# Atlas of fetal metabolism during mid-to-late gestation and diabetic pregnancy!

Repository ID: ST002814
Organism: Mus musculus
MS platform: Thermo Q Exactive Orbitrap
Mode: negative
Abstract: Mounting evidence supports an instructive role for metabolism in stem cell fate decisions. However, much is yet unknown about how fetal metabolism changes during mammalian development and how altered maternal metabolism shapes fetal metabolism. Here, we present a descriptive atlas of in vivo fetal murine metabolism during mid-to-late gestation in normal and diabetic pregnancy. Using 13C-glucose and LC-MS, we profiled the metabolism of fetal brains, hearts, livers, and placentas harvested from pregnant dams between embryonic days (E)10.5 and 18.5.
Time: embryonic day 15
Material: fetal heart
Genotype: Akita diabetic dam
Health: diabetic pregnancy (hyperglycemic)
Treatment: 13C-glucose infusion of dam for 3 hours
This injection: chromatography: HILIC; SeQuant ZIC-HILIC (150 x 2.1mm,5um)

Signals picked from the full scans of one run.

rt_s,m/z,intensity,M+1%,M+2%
166,119.0236,2.7e4,-,-
166,124.0058,2.0e4,-,-
166,648.3265,1.6e4,-,-
169,121.0389,2.0e5,-,-
169,138.0546,1.8e5,9,-
169,232.1180,7.0e4,-,-
169,188.9381,6.3e4,-,-
169,137.9391,3.6e4,-,-
169,192.0322,3.5e4,-,-
169,419.1826,2.5e4,-,-
169,248.0870,2.3e4,-,-
169,209.0895,1.9e4,-,-
169,160.0237,1.7e4,-,-
172,253.0856,5.8e4,-,-
172,208.0641,4.9e4,-,-
172,215.0461,4.7e4,-,-
172,272.0179,4.1e4,-,-
172,238.0747,3.5e4,-,-
172,182.9744,3.2e4,-,-
172,290.1602,3.1e4,-,-
172,166.0455,2.8e4,-,-
172,138.9401,2.8e4,-,-
172,113.0341,2.8e4,-,-
172,186.0758,2.5e4,-,-
172,662.3051,2.4e4,-,-
172,206.9487,2.1e4,-,-
172,277.1187,1.8e4,-,-
172,205.0245,1.5e4,-,-
172,192.0163,1.5e4,-,-
172,188.0012,1.2e4,-,-
175,250.0359,1.7e5,10,-
175,199.0599,7.2e4,-,-
175,136.0139,6.7e4,-,-
175,155.0700,6.2e4,-,-
175,290.0285,5.7e4,-,-
175,147.0648,4.7e4,-,-
175,154.0621,4.7e4,-,-
175,312.0103,4.6e4,-,-
175,151.0056,3.3e4,-,-
175,421.1673,3.1e4,-,-
175,211.0366,2.9e4,-,-
175,178.0252,2.4e4,-,-
175,162.0296,1.8e4,-,-
175,316.0439,1.8e4,-,-
175,255.0875,1.6e4,-,-
175,145.0241,1.5e4,-,-
175,229.0709,1.3e4,-,-
178,153.9801,1.3e5,-,-
178,284.1608,9.6e4,-,-
178,177.0215,9.1e4,-,-
178,137.0342,7.8e4,-,-
178,119.0701,5.8e4,-,-
178,151.0152,2.6e4,-,-
178,210.0433,2.3e4,-,-
178,168.9982,2.1e4,-,-
178,261.0543,2.0e4,-,-
178,397.1715,1.9e4,-,-
178,392.0306,1.7e4,-,-
178,114.0672,1.6e4,-,-
178,377.9818,1.3e4,-,-
178,238.0866,1.3e4,-,-
182,227.0662,8.9e4,-,-
182,187.1074,3.9e4,-,-
182,201.0868,3.9e4,-,-
182,290.0623,3.0e4,-,-
182,204.9122,2.6e4,-,-
182,266.0098,2.5e4,-,-
182,173.1000,2.4e4,-,-
182,267.1453,1.6e4,-,-
182,307.1656,1.4e4,-,-
182,183.1014,1.2e4,-,-
185,140.9766,4.2e4,-,-
185,149.0455,1.8e4,-,-
185,203.0551,1.2e4,-,-
188,136.9978,1.4e5,-,-
188,182.9543,7.6e4,-,-
188,220.9351,4.1e4,-,-
188,228.9308,2.4e4,-,-
188,194.0787,1.4e4,-,-
191,138.0182,1.1e5,-,-
191,217.1183,6.0e4,-,-
191,162.0759,5.0e4,-,-
191,166.0455,3.0e4,-,-
191,184.9512,2.7e4,-,-
191,182.9765,2.3e4,-,-
191,220.0277,1.8e4,-,-
191,221.1812,1.5e4,-,-
191,158.0446,1.4e4,-,-
191,280.9023,1.2e4,-,-
191,207.0493,1.1e4,-,-
191,145.0128,9.4e3,-,-
195,204.0655,1.4e5,14,-
195,213.0110,4.9e4,28,-
195,207.0650,3.3e4,-,-
195,446.1765,3.3e4,-,-
195,252.0868,2.1e4,-,-
195,353.1015,2.1e4,-,-
195,325.1063,2.0e4,-,-
195,390.9679,1.7e4,-,-
195,119.9746,1.7e4,-,-
